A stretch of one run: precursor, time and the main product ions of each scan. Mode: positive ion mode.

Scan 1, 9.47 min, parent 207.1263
110.068(83)
123.094(108)
124.090(200)
125.071(80)
148.091(191)
149.089(68)
149.107(68)
150.069(120)
165.074(83)
165.114(375)
166.102(350)
166.134(101)
207.124(999)

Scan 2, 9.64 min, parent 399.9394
122.019(446)
133.980(338)
137.059(369)
168.035(538)
197.030(446)
223.011(431)
233.030(400)
234.025(999)
241.061(415)
249.877(369)
263.957(477)
275.155(354)
284.705(461)
284.901(446)
304.149(384)
307.933(507)
331.174(384)
340.100(461)
343.365(354)
355.057(354)
379.317(400)
398.292(477)

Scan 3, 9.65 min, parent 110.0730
89.071(71)
93.046(181)
110.071(999)

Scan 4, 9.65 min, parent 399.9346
107.964(487)
147.012(615)
162.907(743)
190.022(999)
195.974(973)
197.024(461)
213.098(871)
226.952(845)
230.988(615)
233.023(743)
233.079(461)
234.005(615)
234.073(461)
255.165(922)
258.131(589)
272.916(487)
283.276(538)
287.074(461)
325.125(564)
358.952(589)
397.286(896)
397.328(487)

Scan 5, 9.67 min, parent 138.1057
95.067(90)
97.074(68)
98.071(60)
109.075(68)
123.083(68)
138.103(999)

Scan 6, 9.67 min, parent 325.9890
87.043(63)
87.976(109)
90.976(999)
115.079(68)
121.025(56)
123.039(46)
123.087(73)
135.083(65)
147.018(58)
158.928(41)
158.963(515)
173.992(85)
188.105(51)
190.019(70)
190.895(51)
191.014(90)
200.008(63)
203.127(92)
228.104(63)
240.128(46)
255.120(94)
256.958(75)

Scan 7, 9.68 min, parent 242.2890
90.974(223)
106.949(247)
107.970(999)
134.093(258)
155.963(212)
173.964(258)
173.987(353)
175.042(294)
175.107(212)
185.111(247)
186.061(341)
195.965(435)
195.985(470)
203.133(294)
213.982(376)
223.057(188)
223.161(329)
225.070(212)

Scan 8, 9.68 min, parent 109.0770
102.949(55)
109.076(999)

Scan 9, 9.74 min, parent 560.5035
101.072(70)
118.971(65)
132.987(68)
158.965(296)
164.051(68)
189.051(68)
190.018(92)
226.946(82)
230.258(87)
239.096(70)
308.291(75)
310.683(61)
337.075(87)
343.039(78)
457.293(85)
489.358(87)
495.837(70)
538.338(68)
553.661(65)
557.504(107)
558.412(102)
560.512(999)

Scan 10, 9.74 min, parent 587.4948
100.108(45)
165.130(46)
184.890(91)
195.975(96)
226.956(42)
235.962(40)
272.047(43)
288.923(46)
321.936(37)
331.261(89)
331.943(63)
337.109(68)
346.978(43)
368.999(75)
436.163(50)
444.927(47)
470.932(52)
494.892(92)
580.809(55)
584.455(39)
585.397(46)
587.499(999)

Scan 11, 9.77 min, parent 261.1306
90.976(158)
104.989(56)
126.027(216)
168.061(56)
193.047(33)
200.973(35)
220.166(41)
227.120(44)
228.863(48)
259.091(33)
259.124(46)
261.133(999)

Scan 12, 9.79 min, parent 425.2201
90.955(551)
90.977(999)
101.070(465)
105.006(534)
133.088(379)
135.088(430)
136.049(517)
147.013(568)
152.997(379)
158.963(396)
162.998(964)
179.102(430)
183.070(620)
195.056(482)
257.091(620)
263.110(379)
295.992(482)
351.137(430)
367.181(551)
423.183(534)
423.224(637)
423.476(396)

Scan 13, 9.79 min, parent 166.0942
83.062(52)
124.087(999)
125.072(100)
125.091(43)
126.067(44)
148.088(39)
149.085(38)

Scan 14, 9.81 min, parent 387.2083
80.949(337)
122.016(137)
125.975(168)
129.017(110)
148.005(131)
149.124(168)
151.013(131)
175.036(121)
213.114(179)
218.920(121)
220.956(131)
253.125(210)
254.054(116)
259.007(137)
316.971(158)
320.863(210)
321.229(126)
341.198(715)
342.185(116)
385.194(205)
385.255(999)
385.307(231)

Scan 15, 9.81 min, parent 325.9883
87.958(64)
87.973(57)
90.953(46)
90.977(999)
91.984(77)
104.005(59)
105.004(227)
106.008(46)
107.969(57)
120.983(75)
147.017(62)
148.002(49)
158.057(72)
158.967(679)
174.010(57)
187.995(59)
190.903(157)
209.113(70)
212.117(54)
217.875(80)
244.106(57)
324.163(62)

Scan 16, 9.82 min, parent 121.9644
94.062(76)
105.053(73)
121.965(999)

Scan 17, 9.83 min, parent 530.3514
90.973(81)
132.985(159)
158.964(371)
173.981(75)
191.011(120)
195.976(134)
223.112(78)
226.952(999)
239.003(87)
258.913(73)
263.964(123)
264.026(78)
264.987(95)
325.171(84)
362.932(215)
389.207(100)
436.947(134)
466.998(75)
474.320(84)
484.370(112)
492.962(73)
527.413(140)

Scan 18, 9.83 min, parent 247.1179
87.977(143)
91.056(45)
107.066(42)
107.966(59)
124.049(37)
124.066(33)
124.087(999)
125.085(42)
126.089(40)
145.036(40)
148.085(79)
188.081(30)
188.117(44)
190.020(51)
202.054(37)
206.135(47)
207.139(30)
228.065(47)
229.058(42)

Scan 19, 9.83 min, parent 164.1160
79.053(28)
83.058(94)
96.042(35)
96.081(47)
122.099(47)
124.087(999)
141.075(49)
148.088(126)

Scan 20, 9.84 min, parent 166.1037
84.045(74)
107.057(52)
123.122(33)
124.063(28)
124.087(999)
125.072(22)
125.087(53)
128.139(23)
148.086(55)
149.080(23)

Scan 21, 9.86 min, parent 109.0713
108.080(109)
109.076(999)

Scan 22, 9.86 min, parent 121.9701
83.061(529)
98.949(999)
107.076(881)

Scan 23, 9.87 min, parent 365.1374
90.977(362)
91.980(48)
105.024(41)
158.941(56)
158.966(403)
162.991(63)
177.093(45)
181.087(41)
226.951(473)
227.953(48)
233.024(50)
235.129(43)
243.105(52)
252.086(43)
253.926(61)
255.114(45)
293.165(54)
296.847(50)
307.107(61)
307.194(61)
363.168(99)
365.138(999)

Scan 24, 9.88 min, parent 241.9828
90.976(999)
107.966(849)
164.106(433)
199.093(533)
201.118(283)
213.030(516)
213.980(616)
214.077(500)
224.108(300)
224.168(566)

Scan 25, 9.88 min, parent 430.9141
90.976(86)
119.067(29)
147.003(32)
151.063(30)
158.966(201)
170.958(35)
226.919(86)
226.953(999)
227.959(27)
228.948(67)
292.929(27)
347.215(35)
363.044(31)
367.369(28)
375.151(29)
428.310(109)
428.370(29)
429.004(53)
429.107(36)
429.205(44)
429.285(351)
429.368(60)

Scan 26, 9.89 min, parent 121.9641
121.060(66)
121.077(138)
121.967(999)
122.071(176)
122.097(941)

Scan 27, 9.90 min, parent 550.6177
90.977(500)
101.070(562)
137.057(562)
151.151(562)
179.066(562)
191.014(999)
198.104(541)
229.948(500)
235.138(874)
249.976(666)
250.969(520)
314.014(541)
321.858(583)
327.222(562)
345.191(562)
368.929(624)
381.926(791)
419.007(728)
425.014(749)
431.013(541)
501.994(541)
531.366(853)

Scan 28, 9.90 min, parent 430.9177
87.974(65)
90.976(359)
158.965(450)
171.056(81)
194.124(78)
223.129(55)
226.950(999)
229.011(78)
233.034(114)
234.013(55)
247.043(70)
260.939(78)
297.134(75)
302.984(62)
304.980(55)
317.876(117)
346.986(117)
360.957(62)
362.933(57)
415.258(78)
428.305(263)
429.288(645)

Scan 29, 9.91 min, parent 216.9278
80.948(749)
82.944(384)
90.977(999)
158.965(327)
160.111(154)
174.098(327)
176.123(307)
191.130(163)
199.062(173)
201.117(288)
216.929(259)

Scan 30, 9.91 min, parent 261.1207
90.958(227)
90.977(787)
106.951(151)
110.104(146)
126.027(999)
126.092(172)
133.100(151)
152.071(81)
158.968(162)
161.094(167)
173.986(86)
191.902(146)
192.036(111)
193.095(167)
201.122(96)
213.993(101)
218.991(121)
220.167(86)

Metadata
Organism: Homo sapiens
Instrument: impact
This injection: time: day 2; material: feces; clinical group: healthy; method: C18 reverse phase, ESI positive, Maxis Impact HD; extract: ethanol-water (9:1)
Study: Malawi Legume Study
